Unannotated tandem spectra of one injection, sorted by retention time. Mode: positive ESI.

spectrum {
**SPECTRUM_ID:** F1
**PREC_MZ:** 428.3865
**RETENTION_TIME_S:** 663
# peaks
(158.9634 11)
(171.0009 9)
(185.0155 10)
(187.0081 9)
(222.8537 9)
(248.2414 8)
(255.0813 9)
(386.4705 9)
(413.3570 8)
(428.3880 100)
}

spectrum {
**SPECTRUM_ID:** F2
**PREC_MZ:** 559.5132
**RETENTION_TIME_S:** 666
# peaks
(90.9758 11)
(162.9951 8)
(212.0432 9)
(227.9783 8)
(285.1416 8)
(323.9032 8)
(355.2119 8)
(430.2140 9)
(541.2892 8)
(559.5170 100)
}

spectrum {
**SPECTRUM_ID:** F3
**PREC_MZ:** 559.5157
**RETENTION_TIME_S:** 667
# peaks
(158.9646 7)
(206.9731 4)
(221.0012 5)
(255.0458 4)
(256.0254 4)
(256.0731 5)
(282.0783 5)
(328.2300 4)
(413.1994 4)
(559.5158 100)
}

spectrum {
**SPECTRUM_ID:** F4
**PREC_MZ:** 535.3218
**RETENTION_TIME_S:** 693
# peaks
(158.9646 20)
(162.9951 14)
(205.0528 10)
(232.0485 12)
(331.1888 12)
(346.1509 13)
(373.4354 12)
(396.1007 13)
(409.1844 19)
(535.3226 100)
}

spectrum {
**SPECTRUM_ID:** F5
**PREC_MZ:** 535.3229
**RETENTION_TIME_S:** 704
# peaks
(150.9937 12)
(162.9952 19)
(169.0090 12)
(184.9875 11)
(278.1887 11)
(449.2167 14)
(466.1738 11)
(493.0507 11)
(532.4133 10)
(535.3210 100)
}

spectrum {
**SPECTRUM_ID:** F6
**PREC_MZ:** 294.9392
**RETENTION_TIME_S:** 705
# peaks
(115.9637 67)
(116.9653 17)
(117.9593 100)
(119.9524 17)
(130.9527 14)
(133.9775 18)
(141.9887 15)
(158.9650 24)
(211.9469 18)
(229.9570 18)
}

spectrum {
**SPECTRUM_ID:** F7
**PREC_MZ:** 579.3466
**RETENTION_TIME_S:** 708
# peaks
(139.0337 14)
(175.0739 14)
(199.0707 16)
(233.0885 12)
(299.1914 12)
(327.2303 13)
(345.2286 12)
(373.2318 17)
(439.7709 12)
(579.3483 100)
}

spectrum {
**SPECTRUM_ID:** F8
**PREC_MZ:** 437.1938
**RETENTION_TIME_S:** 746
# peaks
(144.0047 12)
(236.7389 12)
(239.0262 13)
(242.2829 13)
(249.0002 15)
(303.1142 15)
(315.1937 12)
(325.2097 13)
(327.2234 16)
(437.1930 100)
}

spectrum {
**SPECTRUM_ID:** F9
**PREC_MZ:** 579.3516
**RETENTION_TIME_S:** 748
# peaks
(95.0117 13)
(119.0884 11)
(143.0117 13)
(163.0030 11)
(240.0539 12)
(247.0904 12)
(327.2298 12)
(425.2192 12)
(493.2456 12)
(579.3508 100)
}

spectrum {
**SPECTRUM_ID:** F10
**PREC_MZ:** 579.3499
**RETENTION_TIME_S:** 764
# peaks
(85.1013 11)
(104.9945 10)
(190.9015 10)
(226.9531 11)
(232.0941 11)
(277.1454 10)
(327.2278 13)
(373.2397 12)
(445.0647 10)
(579.3506 100)
}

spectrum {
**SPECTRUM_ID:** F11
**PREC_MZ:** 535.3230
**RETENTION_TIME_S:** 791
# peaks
(90.9840 15)
(148.9780 14)
(157.0357 13)
(162.9801 13)
(178.9913 12)
(301.2079 14)
(329.2505 16)
(446.9921 12)
(533.2902 14)
(535.3234 100)
}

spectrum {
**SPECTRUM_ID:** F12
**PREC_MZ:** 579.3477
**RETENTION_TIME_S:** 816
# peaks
(233.0336 11)
(247.0587 12)
(255.0515 9)
(317.0807 15)
(322.2736 9)
(327.2281 23)
(509.2625 11)
(531.2989 10)
(576.4211 10)
(579.3496 100)
}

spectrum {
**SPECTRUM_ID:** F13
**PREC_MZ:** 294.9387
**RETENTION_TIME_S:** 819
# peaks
(83.0869 16)
(115.9633 80)
(117.9601 100)
(119.9542 24)
(133.9751 14)
(147.9485 11)
(158.9660 17)
(247.9659 12)
(254.2822 17)
(256.2610 11)
}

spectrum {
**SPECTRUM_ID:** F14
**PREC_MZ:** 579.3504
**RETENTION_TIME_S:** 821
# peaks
(90.9802 16)
(184.8904 14)
(245.1007 17)
(273.1062 14)
(299.1951 15)
(327.2331 20)
(344.2307 16)
(370.1087 15)
(492.2128 15)
(579.3499 100)
}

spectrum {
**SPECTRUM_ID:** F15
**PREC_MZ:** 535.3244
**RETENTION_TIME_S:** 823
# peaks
(90.9789 11)
(120.9834 10)
(162.9945 10)
(163.9996 10)
(282.3059 11)
(301.2215 29)
(361.8035 10)
(396.2519 12)
(413.8066 11)
(535.3251 100)
}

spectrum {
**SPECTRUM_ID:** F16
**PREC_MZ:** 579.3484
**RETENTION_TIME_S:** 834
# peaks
(107.9669 20)
(241.0373 10)
(246.0695 14)
(278.0762 10)
(300.1827 11)
(327.2295 13)
(367.1125 10)
(369.1951 10)
(488.2229 9)
(579.3493 100)
}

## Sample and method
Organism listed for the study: Rattus norvegicus
MS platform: maXis
This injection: method: C18 reverse phase, positive ESI LC-MS/MS
Accession: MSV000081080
